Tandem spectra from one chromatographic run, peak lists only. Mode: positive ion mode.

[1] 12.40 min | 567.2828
127.040|4
151.114|4
155.105|8
173.122|4
177.130|7
179.149|4
227.135|4
229.145|54
230.148|6
259.209|4
269.178|40
270.187|7
277.219|22
278.227|4
294.146|4
351.258|29
352.260|13
369.264|8
567.283|100

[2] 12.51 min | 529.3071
127.043|6
139.112|6
155.108|12
171.105|11
177.128|5
193.125|10
211.136|7
229.145|26
269.177|5
275.208|13
285.175|11
293.213|24
294.215|8
351.258|18
367.253|23
368.256|5
527.290|9
529.304|100

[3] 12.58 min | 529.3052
127.040|4
155.109|6
211.133|2
227.139|2
229.144|12
275.207|4
277.220|4
283.156|2
285.174|5
293.214|6
351.259|6
367.252|4
527.289|3
529.305|100

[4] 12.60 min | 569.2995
431.198|2
567.283|30
569.300|100

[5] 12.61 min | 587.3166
156.040|3
201.038|3
258.075|3
259.078|3
318.101|3
331.102|8
371.219|8
372.231|3
443.197|8
457.213|7
458.210|4
487.220|5
499.220|18
500.226|3
539.327|5
540.326|3
569.297|4
585.290|15
585.335|7
587.308|100

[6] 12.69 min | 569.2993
551.282|1
567.284|5
569.299|100

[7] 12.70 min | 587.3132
156.039|3
184.036|4
185.043|4
201.038|4
216.128|4
259.079|3
275.077|3
318.095|6
331.103|10
373.147|3
401.151|2
401.184|4
431.194|6
443.193|16
444.195|3
457.211|12
458.207|4
461.202|2
475.220|6
487.222|12
488.228|3
499.220|19
500.230|3
569.297|4
570.299|3
585.277|29
585.340|4
587.309|100

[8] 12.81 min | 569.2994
431.193|1
469.206|1
551.284|1
567.285|5
569.299|100

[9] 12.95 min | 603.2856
200.016|6
201.022|6
334.070|9
366.150|7
431.192|7
443.195|6
515.190|15
601.331|5
603.281|100

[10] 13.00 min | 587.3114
157.049|2
184.036|4
185.044|8
186.049|2
201.039|5
228.065|1
258.070|1
318.094|7
331.104|7
345.122|1
359.135|1
401.189|2
402.192|6
403.193|1
431.192|8
432.205|2
445.210|1
457.209|14
458.211|3
475.219|1
487.224|2
499.220|22
500.222|6
539.320|1
569.296|5
570.305|2
585.284|10
587.311|100

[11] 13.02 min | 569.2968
431.195|1
551.285|1
552.300|1
567.286|28
569.300|100

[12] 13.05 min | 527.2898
139.113|1
153.092|1
155.109|2
157.127|2
171.106|2
177.126|2
227.131|1
229.144|3
275.202|3
291.193|1
293.214|7
294.218|1
365.234|2
367.256|5
525.277|1
527.288|100

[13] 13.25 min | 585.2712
117.093|4
185.045|3
406.188|5
431.191|4
527.285|4
585.274|100

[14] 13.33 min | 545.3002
157.049|17
157.124|9
184.035|19
185.044|32
186.052|5
201.039|15
211.136|4
216.065|4
229.144|9
241.142|5
258.072|4
259.083|5
285.177|6
318.097|21
331.103|31
345.119|4
359.136|4
367.250|6
373.149|6
401.186|8
402.193|10
431.192|13
443.198|9
445.203|4
527.288|17
528.292|4
543.262|37
545.299|100

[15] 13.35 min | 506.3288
121.103|4
123.117|3
125.098|8
137.096|3
141.126|2
155.108|12
205.196|8
215.181|3
223.208|6
224.209|3
229.148|2
233.191|7
251.203|42
252.210|9
325.242|100
326.244|22
327.252|3
337.276|4

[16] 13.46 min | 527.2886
99.082|2
125.099|1
127.042|2
133.101|2
151.113|2
173.047|1
177.131|2
183.068|2
195.139|2
211.136|2
247.210|2
273.150|1
275.206|9
277.217|2
293.213|21
294.223|2
349.242|2
367.251|12
437.259|2
511.294|2
527.288|100

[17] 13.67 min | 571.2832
333.154|3
407.193|1
408.189|2
569.299|100

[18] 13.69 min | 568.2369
332.148|96
333.154|100
334.155|24
351.162|32
374.171|14
376.173|77
377.177|21
389.179|24
406.185|75
407.189|57

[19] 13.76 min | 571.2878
133.088|2
333.147|2
551.288|2
569.300|47
571.295|100

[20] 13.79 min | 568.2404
261.220|24
332.147|100
333.152|63
334.160|33
376.175|56
377.175|27
406.186|81
407.189|28
541.311|31
551.296|81

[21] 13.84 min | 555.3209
553.304|13
555.320|100

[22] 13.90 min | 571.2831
185.045|8
333.152|20
407.189|11
408.192|12
442.226|37
443.231|13
497.241|41
498.249|10
552.299|6
553.306|10
569.298|100

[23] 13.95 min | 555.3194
395.278|1
553.305|15
555.320|100

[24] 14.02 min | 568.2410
149.133|6
185.044|11
261.225|12
262.227|6
269.179|8
270.182|5
331.102|6
332.144|5
334.159|4
353.276|6
406.182|5
431.191|11
441.217|11
442.221|36
459.232|7
469.213|23
483.225|32
551.289|100
552.293|21
553.299|15

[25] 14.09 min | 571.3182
133.087|3
157.047|2
184.036|2
185.046|7
201.042|4
258.078|4
309.172|2
318.098|3
331.102|12
345.122|4
346.126|2
387.167|7
388.180|3
431.195|4
432.195|2
441.217|8
442.222|70
443.224|23
444.228|3
459.223|4
471.219|2
483.225|13
484.230|3
551.291|9
552.295|6
553.302|9
554.316|2
569.294|100

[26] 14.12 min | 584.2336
348.142|43
349.150|100
350.155|22
351.156|7
366.151|12
367.161|36
368.164|13
390.179|9
392.170|40
393.177|7
405.179|6
410.172|8
422.178|32
423.186|23
424.202|9

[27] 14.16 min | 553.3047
553.304|100

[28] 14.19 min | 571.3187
184.036|2
185.045|2
201.039|1
318.098|1
331.106|3
349.166|1
431.191|1
441.214|2
442.222|3
443.194|3
444.194|1
453.215|4
455.230|5
456.236|1
471.227|7
472.231|2
482.217|1
483.225|100
484.230|22
485.232|3
553.305|23
554.310|8
555.313|2
569.294|8
571.314|39

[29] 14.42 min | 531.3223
109.102|2
123.119|2
133.102|2
147.119|2
151.113|11
153.094|2
155.109|5
161.134|3
163.149|2
165.129|2
171.105|2
179.145|3
207.141|2
227.130|3
229.146|11
231.212|3
241.199|2
245.143|2
249.225|3
259.209|3
277.219|87
278.222|21
279.226|2
295.229|2
351.258|100
352.261|29
353.262|3
369.267|4

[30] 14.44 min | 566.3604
109.102|14
135.121|16
147.120|15
155.107|35
163.152|18
229.146|85
261.226|100
262.226|23
277.217|20
335.260|17
351.260|38
353.275|88
354.273|22

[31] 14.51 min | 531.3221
123.119|1
147.119|2
149.134|2
151.113|10
153.092|2
155.107|1
161.134|2
163.152|2
171.109|1
179.144|2
207.140|2
221.156|2
227.135|2
229.146|2
231.214|4
241.197|3
245.141|2
249.224|2
259.207|3
260.214|1
277.220|91
278.223|19
279.226|1
295.234|2
351.257|100
352.262|26
353.262|3
369.269|4

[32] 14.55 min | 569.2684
184.035|22
185.042|21
201.040|22
258.073|18
431.208|30
443.196|83
483.230|53
553.309|100
554.308|17
567.278|20

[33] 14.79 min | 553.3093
553.304|100

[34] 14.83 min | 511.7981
95.088|4
109.101|7
135.120|5
137.137|5
167.110|4
185.102|10
186.110|5
230.099|5
239.242|12
277.217|12
306.671|9
307.169|5
307.674|4
313.279|8
351.262|6
403.799|14
404.293|18
425.788|100
426.289|42
426.790|25
427.293|5

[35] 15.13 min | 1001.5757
133.088|5
163.063|7
227.134|8
245.141|23
311.260|15
481.359|25
482.369|5
999.557|9
1001.573|100

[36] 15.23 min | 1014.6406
230.098|9
952.633|5
970.648|100
971.651|62
972.661|14
1014.635|50

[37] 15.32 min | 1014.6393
230.099|9
313.274|2
808.605|4
852.577|3
853.582|3
952.654|4
953.642|2
970.649|100
971.652|53
972.655|18
973.659|4
996.631|2
1014.637|54

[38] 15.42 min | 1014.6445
175.132|4
230.100|5
970.651|100
971.658|45
972.665|52
973.677|14
1012.709|4
1014.632|54

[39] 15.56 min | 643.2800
102.068|6
117.092|8
124.083|18
133.087|26
146.096|9
155.100|10
166.091|6
175.136|6
177.115|28
188.105|5
221.141|10
537.317|6
538.310|8
625.277|7
643.286|100

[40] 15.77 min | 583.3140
102.069|5
117.092|4
124.083|3
133.088|12
155.102|4
175.134|3
177.114|2
537.310|100
538.311|34
539.319|10
540.333|6
581.295|6
583.316|4

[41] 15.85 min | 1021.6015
221.141|1
1019.587|2
1021.602|100

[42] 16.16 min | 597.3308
97.030|4
102.070|5
108.084|4
115.078|4
117.092|9
124.083|6
133.087|20
155.099|4
166.094|4
175.135|9
177.116|12
210.123|4
537.307|100
538.310|36
539.308|6
553.309|7
597.330|22

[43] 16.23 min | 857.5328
117.092|24
124.083|8
133.087|23
144.079|5
146.093|5
155.101|5
161.120|6
177.115|25
188.107|8
199.128|12
210.119|7
221.143|11
233.178|11
291.215|7
695.480|9
855.513|9
857.529|100

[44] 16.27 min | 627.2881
102.068|2
111.074|2
117.092|17
124.082|4
129.055|2
133.088|17
146.096|6
155.102|8
168.111|2
175.137|4
177.114|7
188.108|2
190.120|2
199.127|2
221.139|3
229.148|3
233.180|3
237.222|2
299.151|3
311.263|19
312.269|6
373.189|7
465.360|9
609.403|12
610.412|3
625.279|3
627.288|100

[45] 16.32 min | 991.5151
117.094|5
133.090|7
311.263|3
991.518|100

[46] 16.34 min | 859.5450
102.069|11
117.092|17
133.087|30
146.095|7
155.102|5
166.092|7
175.136|8
177.115|18
199.129|10
221.142|6
232.132|9
233.178|5
857.121|7
857.528|18
859.544|100

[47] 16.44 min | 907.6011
117.093|26
123.057|100
124.081|9
133.088|26
155.100|16
175.134|16
177.115|16
221.142|11
227.130|16
233.174|7
243.154|9
245.139|6
265.169|8
267.160|7
275.205|13
313.277|62
314.278|8
349.244|10
351.261|25
411.348|8
483.375|19
523.406|9
587.469|12
588.480|9
589.485|26
627.411|8
905.608|8
907.603|40

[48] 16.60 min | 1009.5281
133.086|4
966.606|4
1007.707|5
1009.528|100

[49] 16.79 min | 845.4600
97.103|2
115.076|2
117.092|9
124.082|3
133.088|8
144.079|3
146.097|2
155.101|4
166.091|3
168.107|2
175.131|4
177.113|10
188.106|2
199.128|3
210.116|3
221.140|5
232.130|3
233.175|3
275.204|2
276.159|2
313.276|7
351.255|2
483.373|2
589.489|3
621.425|2
679.466|2
843.562|2
845.458|100

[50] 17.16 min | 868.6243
102.067|4
111.120|3
115.078|3
117.093|11
124.085|3
133.088|20
134.090|3
144.079|4
146.097|4
155.099|3
166.090|7
175.134|10
177.113|11
188.106|6
199.127|5
210.120|7
221.140|7
232.134|6
276.157|3
513.312|3
795.559|4
866.526|4
866.611|48
866.934|9
868.623|100

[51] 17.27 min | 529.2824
102.067|4
133.088|8
155.098|4
527.347|5
529.283|100

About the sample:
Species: Nostoc calcicola
Instrument: impact
Sample: fraction: BB2
Title: Fractionation of strain 142 and 5
